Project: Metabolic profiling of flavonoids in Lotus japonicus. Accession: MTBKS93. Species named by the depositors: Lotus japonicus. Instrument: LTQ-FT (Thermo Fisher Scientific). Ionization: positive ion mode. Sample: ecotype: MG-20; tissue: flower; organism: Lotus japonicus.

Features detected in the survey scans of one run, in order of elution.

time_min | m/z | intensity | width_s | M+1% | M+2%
6.53 | 313.250 | 4.1e4 | 11 | - | -
6.55 | 620.244 | 1.1e5 | 12 | 24 | -
6.55 | 461.263 | 1.1e5 | 4 | 21 | -
6.55 | 353.157 | 2.6e4 | 5 | - | -
6.55 | 383.080 | 2.5e4 | 6 | - | -
6.56 | 322.151 | 4.9e4 | 8 | 14 | -
6.56 | 688.319 | 4.7e4 | 5 | - | -
6.58 | 275.161 | 3.1e4 | 7 | - | -
6.60 | 400.156 | 3.1e4 | 6 | - | -
6.64 | 294.265 | 5.0e4 | 5 | - | -
6.64 | 440.179 | 4.1e4 | 6 | - | -
6.66 | 649.223 | 9.6e4 | 6 | 25 | -
6.67 | 487.169 | 8.9e4 | 8 | 19 | -
6.67 | 667.234 | 4.3e4 | 8 | 26 | -
6.67 | 342.141 | 2.7e4 | 7 | - | -
6.69 | 343.125 | 1.6e5 | 10 | 11 | -
6.69 | 505.179 | 7.6e4 | 10 | 18 | -
6.69 | 446.189 | 4.6e4 | 8 | 16 | -
6.69 | 289.093 | 2.6e4 | 9 | - | -
6.71 | 685.244 | 1.3e5 | 10 | 22 | 4
6.71 | 503.211 | 7.3e4 | 8 | 21 | -
6.71 | 1027.366 | 6.0e4 | 9 | 36 | 11
6.71 | 523.190 | 4.7e4 | 9 | 20 | -
6.71 | 847.300 | 3.3e4 | 7 | 32 | -
6.71 | 361.136 | 2.4e4 | 9 | - | -
6.72 | 522.206 | 7.5e4 | 9 | 17 | -
6.72 | 388.183 | 6.8e4 | 12 | 15 | -
6.72 | 543.135 | 5.0e4 | 9 | 19 | -
6.72 | 527.161 | 3.5e4 | 9 | 22 | -
6.72 | 577.008 | 2.8e4 | 7 | 25 | 55
6.74 | 287.163 | 6.7e4 | 5 | - | -
6.74 | 252.218 | 5.2e4 | 4 | - | -
6.74 | 1065.322 | 5.2e4 | 11 | 35 | 12
6.75 | 1044.392 | 9.9e4 | 10 | 40 | 12
6.75 | 1049.348 | 6.1e4 | 10 | 37 | 12
6.77 | 490.216 | 8.5e4 | 8 | 19 | -
6.77 | 704.218 | 4.2e4 | 8 | 44 | -
6.77 | 666.250 | 3.7e4 | 8 | 27 | -
6.78 | 252.098 | 4.7e4 | 6 | 19 | -
6.78 | 533.158 | 3.6e4 | 7 | 42 | -
6.78 | 875.279 | 2.8e4 | 8 | 90 | -
6.78 | 383.168 | 2.6e4 | 5 | - | -
6.80 | 1188.438 | 7.6e4 | 7 | 50 | 15
6.80 | 410.277 | 6.0e4 | 7 | 17 | -
6.80 | 816.991 | 4.8e4 | 21 | - | -
6.80 | 610.206 | 2.4e4 | 8 | 24 | -
6.82 | 475.180 | 1.2e5 | 14 | 16 | -
6.82 | 266.234 | 7.6e4 | 8 | - | -
6.82 | 252.098 | 4.4e4 | 7 | 20 | -
6.83 | 754.267 | 6.9e4 | 6 | 31 | -
6.83 | 272.114 | 5.0e4 | 3 | - | -
6.85 | 382.085 | 4.1e4 | 19 | - | -
6.85 | 250.210 | 3.9e4 | 10 | - | -
6.86 | 610.223 | 5.9e4 | 6 | 22 | -
6.86 | 631.153 | 5.1e4 | 8 | 24 | -
6.88 | 272.114 | 1.1e5 | 5 | 11 | -
6.88 | 615.178 | 4.2e4 | 7 | - | -
6.89 | 1101.707 | 2.7e4 | 27 | - | -
6.89 | 461.136 | 2.4e4 | 7 | - | -
6.91 | 814.994 | 4.9e4 | 20 | - | -
6.91 | 379.040 | 4.5e4 | 26 | - | -
6.91 | 812.997 | 2.3e4 | 19 | - | -
6.92 | 266.234 | 9.9e4 | 7 | - | -
6.92 | 252.218 | 8.4e4 | 11 | - | -
6.92 | 502.216 | 7.2e4 | 7 | 19 | -
6.92 | 408.298 | 4.2e4 | 7 | 20 | -
6.92 | 322.297 | 2.3e4 | 17 | - | -
6.94 | 677.185 | 9.4e4 | 7 | 24 | -
6.94 | 571.238 | 8.3e4 | 7 | 23 | -
6.94 | 818.989 | 2.3e4 | 22 | - | -
6.96 | 287.163 | 9.9e4 | 18 | 14 | 8
6.96 | 319.188 | 9.6e4 | 6 | 14 | -
6.96 | 380.034 | 8.6e4 | 27 | 16 | -
6.96 | 543.135 | 5.7e4 | 9 | 18 | -
6.96 | 1027.391 | 5.7e4 | 9 | 45 | 17
6.96 | 250.210 | 3.7e4 | 14 | - | -
6.96 | 480.986 | 3.3e4 | 32 | - | -
6.96 | 332.147 | 2.8e4 | 7 | - | -
6.97 | 266.234 | 1.1e5 | 8 | 14 | -
6.97 | 810.421 | 8.6e4 | 20 | 40 | -
6.97 | 252.218 | 8.3e4 | 7 | 15 | -
6.97 | 522.206 | 6.2e4 | 8 | 19 | -
6.97 | 527.161 | 5.6e4 | 8 | 19 | -
6.99 | 271.189 | 1.2e5 | 17 | 13 | -
6.99 | 469.356 | 5.4e4 | 10 | 34 | -
7.00 | 478.989 | 2.5e4 | 36 | - | -
7.02 | 263.088 | 4.5e4 | 7 | - | -
7.02 | 605.207 | 3.0e4 | 11 | 20 | -
7.04 | 448.242 | 3.7e4 | 6 | - | -
7.05 | 259.034 | 4.8e4 | 4 | 14 | -
7.05 | 304.213 | 2.5e4 | 3 | - | -
7.08 | 263.018 | 6.4e4 | 7 | - | -
7.08 | 304.213 | 4.5e4 | 5 | - | -
7.08 | 490.179 | 4.4e4 | 8 | 17 | -
7.08 | 667.234 | 4.3e4 | 8 | 27 | -
7.08 | 495.135 | 2.6e4 | 8 | - | -
7.10 | 457.119 | 8.7e4 | 6 | 13 | 33
7.10 | 535.016 | 4.5e4 | 9 | 19 | -
7.10 | 473.093 | 3.8e4 | 6 | - | -
7.10 | 511.109 | 3.3e4 | 8 | - | -
7.10 | 707.127 | 2.6e4 | 4 | - | -
7.10 | 573.170 | 2.4e4 | 5 | - | -
7.11 | 385.136 | 6.3e4 | 3 | - | -
7.11 | 537.013 | 6.0e4 | 9 | - | -
7.11 | 608.207 | 5.4e4 | 4 | 19 | -
7.11 | 629.137 | 3.7e4 | 5 | - | -
7.11 | 539.011 | 3.1e4 | 8 | - | -
7.11 | 434.135 | 2.9e4 | 5 | - | -
7.11 | 343.136 | 2.6e4 | 5 | - | -
7.11 | 613.163 | 2.4e4 | 4 | - | -
7.13 | 294.265 | 1.6e5 | 7 | - | -
7.13 | 346.162 | 6.0e4 | 5 | - | -
7.13 | 744.088 | 3.6e4 | 6 | - | -
7.13 | 783.246 | 3.1e4 | 5 | - | -
7.15 | 445.195 | 8.8e4 | 4 | - | -
7.15 | 330.141 | 5.0e4 | 6 | - | -
7.15 | 622.223 | 3.8e4 | 5 | - | -
7.15 | 351.070 | 3.1e4 | 4 | - | -
7.15 | 361.118 | 2.3e4 | 3 | - | -
7.16 | 392.168 | 1.2e5 | 5 | 12 | -
7.16 | 367.119 | 1.0e5 | 5 | - | -
7.16 | 256.083 | 1.0e5 | 5 | - | -
7.16 | 441.113 | 9.5e4 | 5 | - | -
7.16 | 624.238 | 5.2e4 | 5 | - | -
7.16 | 277.104 | 5.0e4 | 5 | - | -
7.16 | 256.102 | 4.6e4 | 4 | - | -
7.16 | 429.210 | 3.0e4 | 5 | - | -
7.16 | 459.211 | 2.8e4 | 4 | - | -
7.16 | 629.194 | 2.7e4 | 7 | - | -
7.18 | 414.163 | 7.8e4 | 5 | - | -
7.18 | 517.227 | 7.4e4 | 5 | 21 | -
7.18 | 371.115 | 7.0e4 | 5 | - | -
7.18 | 531.243 | 6.3e4 | 5 | - | -
7.18 | 475.168 | 5.8e4 | 5 | - | -
7.18 | 430.232 | 4.2e4 | 4 | - | -
7.18 | 467.335 | 3.6e4 | 5 | - | -
7.18 | 825.342 | 3.2e4 | 4 | - | -
7.18 | 348.072 | 2.8e4 | 4 | - | -
7.18 | 645.168 | 2.8e4 | 6 | - | -
7.18 | 693.296 | 2.7e4 | 4 | - | -
7.18 | 311.099 | 2.4e4 | 4 | - | -
7.19 | 378.287 | 1.5e5 | 6 | 18 | -
7.19 | 811.325 | 7.9e4 | 5 | - | -
7.19 | 515.211 | 7.9e4 | 5 | - | -
7.19 | 541.227 | 6.5e4 | 4 | - | -
7.19 | 336.240 | 5.9e4 | 6 | - | -
7.19 | 452.179 | 5.6e4 | 4 | - | -
7.19 | 453.319 | 5.3e4 | 7 | - | -
7.19 | 809.309 | 4.7e4 | 5 | - | -
7.19 | 455.264 | 4.7e4 | 4 | - | -
7.19 | 334.199 | 4.7e4 | 6 | - | -
7.19 | 679.282 | 4.7e4 | 5 | - | -
7.19 | 529.227 | 4.5e4 | 4 | - | -
7.19 | 423.247 | 4.5e4 | 4 | - | -
7.19 | 487.216 | 4.3e4 | 5 | - | -
7.19 | 849.305 | 3.7e4 | 5 | - | -
7.19 | 501.232 | 3.1e4 | 4 | - | -
7.19 | 736.292 | 3.0e4 | 4 | - | -
7.19 | 332.563 | 2.9e4 | 5 | - | -
7.19 | 328.125 | 2.5e4 | 5 | - | -
7.19 | 457.205 | 2.4e4 | 4 | - | -
7.21 | 332.135 | 1.4e5 | 7 | 15 | -
7.21 | 428.253 | 9.7e4 | 5 | 16 | -
7.21 | 409.231 | 6.6e4 | 6 | - | -
7.21 | 340.125 | 5.0e4 | 5 | - | -
7.21 | 724.292 | 3.6e4 | 9 | - | -
7.21 | 473.237 | 3.6e4 | 4 | - | -
7.21 | 361.055 | 3.6e4 | 6 | - | -
7.21 | 430.194 | 3.0e4 | 10 | - | -
7.21 | 400.183 | 3.0e4 | 7 | - | -
7.21 | 367.173 | 2.6e4 | 6 | - | -
7.21 | 592.248 | 2.3e4 | 8 | - | -
7.22 | 440.179 | 1.5e5 | 6 | 15 | -
7.22 | 338.103 | 6.4e4 | 7 | - | -
7.22 | 345.081 | 2.5e4 | 6 | - | -
7.22 | 370.172 | 2.5e4 | 6 | - | -
7.24 | 386.204 | 3.3e4 | 14 | 19 | -
7.24 | 375.200 | 3.1e4 | 7 | - | -
7.25 | 307.586 | 3.7e4 | 4 | - | -
7.25 | 355.173 | 2.7e4 | 12 | - | -
7.27 | 435.299 | 4.5e4 | 9 | 23 | -
7.28 | 266.234 | 5.2e4 | 7 | 16 | -
7.28 | 366.281 | 3.5e4 | 5 | - | -
7.30 | 271.189 | 7.4e4 | 14 | - | -
7.30 | 417.114 | 3.1e4 | 6 | 27 | -
7.30 | 309.131 | 2.5e4 | 8 | - | -
7.33 | 882.316 | 3.1e4 | 9 | 46 | -
7.33 | 416.215 | 2.6e4 | 11 | - | -
7.38 | 280.213 | 3.1e4 | 8 | 17 | -
7.39 | 460.205 | 1.2e5 | 13 | 20 | -
7.41 | 545.258 | 5.0e4 | 12 | 26 | -
7.41 | 315.266 | 2.6e4 | 13 | - | -
7.44 | 480.986 | 2.4e4 | 29 | - | -
7.46 | 814.994 | 7.9e4 | 16 | 30 | 98
7.49 | 428.178 | 5.3e4 | 22 | 17 | -
7.49 | 818.988 | 3.8e4 | 16 | - | -
7.51 | 308.092 | 2.4e4 | 10 | - | -
7.52 | 381.134 | 8.5e4 | 29 | - | -
7.54 | 266.234 | 3.4e4 | 4 | - | -
7.54 | 812.996 | 3.2e4 | 16 | - | -
7.60 | 266.234 | 4.1e4 | 4 | - | -
7.60 | 295.269 | 3.1e4 | 16 | - | -
7.63 | 271.189 | 5.6e4 | 10 | - | -
7.65 | 250.210 | 2.9e4 | 33 | - | -
7.66 | 325.243 | 3.5e4 | 6 | - | -
7.70 | 266.234 | 6.6e4 | 6 | - | -
7.70 | 377.043 | 5.9e4 | 144 | - | -
7.71 | 252.218 | 6.5e4 | 11 | 13 | -
7.73 | 271.189 | 7.7e4 | 6 | - | -
7.81 | 252.218 | 8.5e4 | 6 | - | -
7.81 | 250.210 | 3.2e4 | 10 | - | -
7.81 | 360.152 | 2.5e4 | 36 | - | -
7.82 | 271.189 | 9.6e4 | 8 | - | -
7.84 | 295.268 | 6.3e4 | 21 | - | -
7.85 | 266.234 | 1.1e5 | 10 | - | -
7.85 | 252.218 | 9.1e4 | 22 | - | -
7.85 | 322.297 | 2.6e4 | 29 | - | -
7.87 | 287.163 | 3.8e4 | 18 | - | -
7.95 | 250.210 | 3.5e4 | 10 | - | -
7.98 | 266.234 | 1.2e5 | 14 | 12 | -
8.03 | 271.189 | 1.1e5 | 11 | - | -
8.08 | 287.163 | 4.4e4 | 17 | - | -
8.11 | 271.189 | 1.2e5 | 4 | - | -
8.14 | 266.234 | 1.1e5 | 35 | - | -
8.22 | 287.163 | 4.5e4 | 12 | 18 | -
8.27 | 309.096 | 3.5e4 | 67 | - | -
8.37 | 470.359 | 2.3e4 | 131 | - | -
8.40 | 250.210 | 3.3e4 | 11 | - | -
8.49 | 324.239 | 6.1e4 | 22 | 16 | -
8.51 | 610.214 | 3.3e4 | 58 | - | -
8.53 | 612.212 | 3.2e4 | 58 | - | -
8.62 | 295.268 | 4.6e4 | 10 | 9 | -
8.65 | 287.163 | 4.2e4 | 4 | - | -
8.67 | 252.218 | 6.8e4 | 11 | - | -
8.75 | 469.356 | 7.9e4 | 134 | - | -
8.75 | 295.268 | 4.9e4 | 18 | - | -
8.80 | 287.163 | 4.8e4 | 14 | - | -
8.98 | 250.210 | 3.5e4 | 35 | - | -
9.06 | 252.218 | 6.7e4 | 14 | - | -
9.07 | 295.268 | 5.0e4 | 5 | 9 | -
9.23 | 250.210 | 3.5e4 | 14 | - | -
9.25 | 295.268 | 4.9e4 | 16 | - | -
9.31 | 271.189 | 1.6e5 | 76 | 13 | -
9.35 | 287.163 | 4.8e4 | 25 | - | -
9.38 | 295.268 | 5.1e4 | 11 | - | -
9.43 | 271.189 | 1.6e5 | 9 | - | -
9.45 | 252.218 | 7.1e4 | 18 | - | -
9.45 | 250.210 | 3.7e4 | 15 | - | -
9.64 | 252.218 | 7.1e4 | 9 | 13 | -
9.64 | 287.163 | 4.7e4 | 21 | - | -
9.65 | 266.234 | 1.3e5 | 59 | - | -
9.72 | 266.234 | 1.3e5 | 16 | - | -
9.74 | 250.210 | 3.5e4 | 14 | - | -
9.75 | 295.268 | 4.8e4 | 4 | 10 | -
9.82 | 252.218 | 7.3e4 | 9 | - | -
9.88 | 287.163 | 4.4e4 | 6 | - | -
9.93 | 252.218 | 7.1e4 | 7 | - | -
9.93 | 272.192 | 2.4e4 | 18 | - | -
9.95 | 250.210 | 3.6e4 | 11 | - | -
10.05 | 1123.686 | 4.4e4 | 154 | 61 | -
10.05 | 250.210 | 3.4e4 | 9 | 9 | -
10.05 | 814.992 | 2.9e4 | 23 | 33 | 97
10.05 | 480.986 | 2.5e4 | 27 | 18 | -
10.06 | 252.218 | 7.7e4 | 16 | - | -
10.06 | 287.163 | 3.9e4 | 21 | - | -
10.11 | 295.268 | 5.1e4 | 15 | - | -
10.13 | 455.263 | 4.9e4 | 3 | - | -
10.13 | 607.211 | 4.7e4 | 5 | 28 | -
10.14 | 428.252 | 1.2e5 | 3 | - | -
10.14 | 453.319 | 4.0e4 | 4 | - | -
10.16 | 371.115 | 1.1e5 | 5 | - | -
10.16 | 441.210 | 6.1e4 | 4 | - | -
10.16 | 338.103 | 4.1e4 | 4 | - | -
10.18 | 664.120 | 8.0e4 | 5 | 19 | -
10.18 | 386.150 | 4.0e4 | 4 | - | -
10.18 | 809.402 | 2.7e4 | 6 | - | -
10.19 | 398.259 | 5.8e4 | 5 | - | -
10.25 | 310.088 | 4.5e4 | 5 | - | -
10.27 | 250.210 | 3.3e4 | 11 | - | -
10.29 | 252.218 | 6.4e4 | 6 | - | -
10.30 | 615.178 | 6.4e4 | 7 | 19 | 8
10.40 | 287.163 | 3.9e4 | 7 | - | -
10.41 | 295.268 | 4.5e4 | 19 | - | -
10.51 | 271.189 | 1.6e5 | 9 | - | -
10.51 | 287.163 | 3.9e4 | 14 | - | -
10.53 | 469.356 | 8.4e4 | 25 | 30 | -
10.61 | 266.234 | 1.2e5 | 26 | - | -
10.61 | 482.110 | 7.3e4 | 13 | 18 | -
10.62 | 252.218 | 6.5e4 | 14 | - | -
10.67 | 250.210 | 3.7e4 | 25 | - | -
10.70 | 295.268 | 4.2e4 | 12 | - | -
10.72 | 308.023 | 4.6e4 | 7 | - | -
10.72 | 1102.707 | 3.4e4 | 120 | - | -
10.75 | 807.067 | 4.4e4 | 30 | 29 | -
10.77 | 446.977 | 9.3e4 | 31 | 12 | 53
10.77 | 409.021 | 6.3e4 | 35 | 13 | -
10.77 | 423.019 | 5.5e4 | 18 | 13 | 9
10.77 | 250.210 | 3.8e4 | 23 | - | -
10.77 | 450.973 | 3.4e4 | 31 | - | -
10.77 | 429.028 | 2.5e4 | 32 | - | -
10.78 | 262.104 | 2.7e4 | 10 | - | -
10.80 | 438.983 | 6.8e4 | 34 | 13 | 12
10.80 | 631.011 | 5.9e4 | 20 | 18 | -
10.80 | 621.056 | 4.9e4 | 20 | 22 | -
10.80 | 692.079 | 2.7e4 | 13 | 52 | -
10.82 | 596.065 | 9.5e4 | 14 | 40 | -
10.82 | 308.023 | 6.0e4 | 8 | - | -
10.82 | 402.090 | 5.7e4 | 17 | 14 | -
10.83 | 404.037 | 1.3e5 | 19 | 27 | -
10.83 | 639.005 | 5.7e4 | 19 | - | -
10.85 | 641.002 | 3.4e4 | 20 | - | -
10.85 | 265.093 | 3.3e4 | 10 | - | -
10.86 | 437.975 | 6.5e4 | 28 | - | -
10.86 | 385.063 | 4.1e4 | 11 | - | -
10.90 | 308.023 | 4.9e4 | 16 | 23 | -
10.91 | 453.124 | 2.9e4 | 9 | - | -
10.91 | 332.135 | 2.7e4 | 7 | - | -
10.91 | 322.297 | 2.6e4 | 13 | 24 | -
10.93 | 266.234 | 8.1e4 | 6 | - | -
10.93 | 523.090 | 2.6e4 | 8 | 42 | -
10.96 | 271.189 | 1.0e5 | 7 | - | -
10.99 | 615.039 | 5.2e4 | 35 | - | -
11.02 | 323.146 | 5.0e4 | 8 | 13 | -
11.02 | 295.268 | 4.4e4 | 13 | 9 | -
11.07 | 252.218 | 6.3e4 | 18 | - | -
11.12 | 271.189 | 1.2e5 | 10 | - | -
11.14 | 295.268 | 4.5e4 | 24 | - | -
11.22 | 252.218 | 7.1e4 | 15 | - | -
11.22 | 287.163 | 2.5e4 | 21 | 18 | -
11.23 | 250.210 | 3.8e4 | 9 | - | -
11.23 | 816.990 | 2.8e4 | 29 | 30 | -
11.25 | 271.189 | 1.4e5 | 11 | - | -
11.25 | 814.993 | 2.7e4 | 31 | - | -
11.26 | 266.234 | 1.2e5 | 36 | - | -
11.30 | 261.095 | 4.9e4 | 4 | - | -
11.30 | 469.356 | 2.5e4 | 9 | 29 | -
11.34 | 256.140 | 3.5e4 | 12 | - | -
11.36 | 261.096 | 4.8e4 | 7 | 11 | -
11.36 | 250.210 | 3.5e4 | 12 | - | -
11.37 | 453.124 | 3.2e4 | 13 | 18 | -
11.39 | 252.218 | 5.8e4 | 12 | - | -
11.47 | 404.538 | 2.6e4 | 15 | - | -
11.49 | 308.023 | 5.2e4 | 17 | 19 | -
11.49 | 807.067 | 4.6e4 | 17 | - | -
11.50 | 437.975 | 6.3e4 | 19 | - | -
11.50 | 423.019 | 4.3e4 | 17 | 16 | 8
11.50 | 408.048 | 3.8e4 | 16 | - | -
11.53 | 631.011 | 4.1e4 | 16 | - | -
11.53 | 621.056 | 3.6e4 | 17 | 19 | -
11.55 | 500.051 | 1.1e5 | 13 | 31 | -
11.55 | 446.977 | 9.8e4 | 19 | 13 | 55
11.55 | 404.037 | 9.4e4 | 15 | - | -
11.55 | 409.021 | 5.8e4 | 20 | 13 | -
11.55 | 377.043 | 5.5e4 | 195 | - | -
11.55 | 596.065 | 5.2e4 | 12 | - | -
11.55 | 639.005 | 4.7e4 | 14 | 16 | 51
11.55 | 402.090 | 3.8e4 | 14 | - | -
11.55 | 450.973 | 3.4e4 | 19 | 15 | -
11.57 | 250.210 | 3.7e4 | 6 | - | -
11.59 | 438.982 | 6.4e4 | 21 | - | -
11.59 | 615.039 | 5.2e4 | 21 | 22 | -
11.63 | 250.210 | 3.7e4 | 12 | - | -
11.66 | 252.218 | 6.2e4 | 9 | - | -
11.71 | 271.189 | 1.4e5 | 25 | - | -
11.74 | 287.163 | 2.7e4 | 5 | - | -
11.78 | 266.234 | 1.2e5 | 13 | 11 | -
11.78 | 480.986 | 2.4e4 | 76 | - | -
11.79 | 272.192 | 2.4e4 | 8 | - | -
11.81 | 314.092 | 2.8e4 | 10 | - | -
11.82 | 391.286 | 2.4e4 | 319 | - | -
11.87 | 252.218 | 6.5e4 | 9 | - | -
11.89 | 272.192 | 2.4e4 | 8 | - | -
11.92 | 250.210 | 3.5e4 | 6 | 12 | -
11.95 | 295.268 | 4.3e4 | 14 | - | -
11.97 | 469.356 | 7.7e4 | 44 | - | -
11.97 | 314.092 | 3.6e4 | 11 | - | -
12.02 | 252.218 | 6.0e4 | 21 | - | -
12.02 | 332.097 | 3.1e4 | 7 | - | -
12.03 | 250.210 | 4.0e4 | 15 | - | -
12.09 | 287.163 | 3.2e4 | 45 | - | -
12.10 | 322.108 | 4.1e4 | 7 | - | -
12.13 | 295.268 | 4.0e4 | 7 | - | -
12.15 | 428.178 | 1.5e5 | 10 | 15 | -
12.15 | 332.096 | 7.4e4 | 10 | 9 | -
12.15 | 450.160 | 4.7e4 | 10 | 15 | -
12.15 | 327.141 | 3.0e4 | 11 | - | -
12.16 | 352.119 | 2.5e4 | 10 | - | -
12.23 | 250.210 | 3.6e4 | 8 | 9 | -
12.33 | 314.092 | 4.4e4 | 26 | 21 | -
12.34 | 266.234 | 1.4e5 | 43 | 15 | -
12.39 | 317.097 | 4.0e4 | 3 | - | -
12.41 | 252.218 | 5.6e4 | 12 | - | -
12.44 | 295.115 | 3.8e4 | 3 | - | -
12.44 | 250.210 | 3.6e4 | 8 | - | -
12.45 | 1123.687 | 6.7e4 | 73 | 62 | -
12.45 | 318.100 | 5.2e4 | 4 | - | -
12.45 | 512.150 | 2.4e4 | 7 | - | -
12.47 | 333.071 | 8.9e4 | 4 | - | -
12.49 | 333.062 | 4.3e4 | 5 | - | -
12.50 | 296.118 | 3.6e4 | 4 | - | -
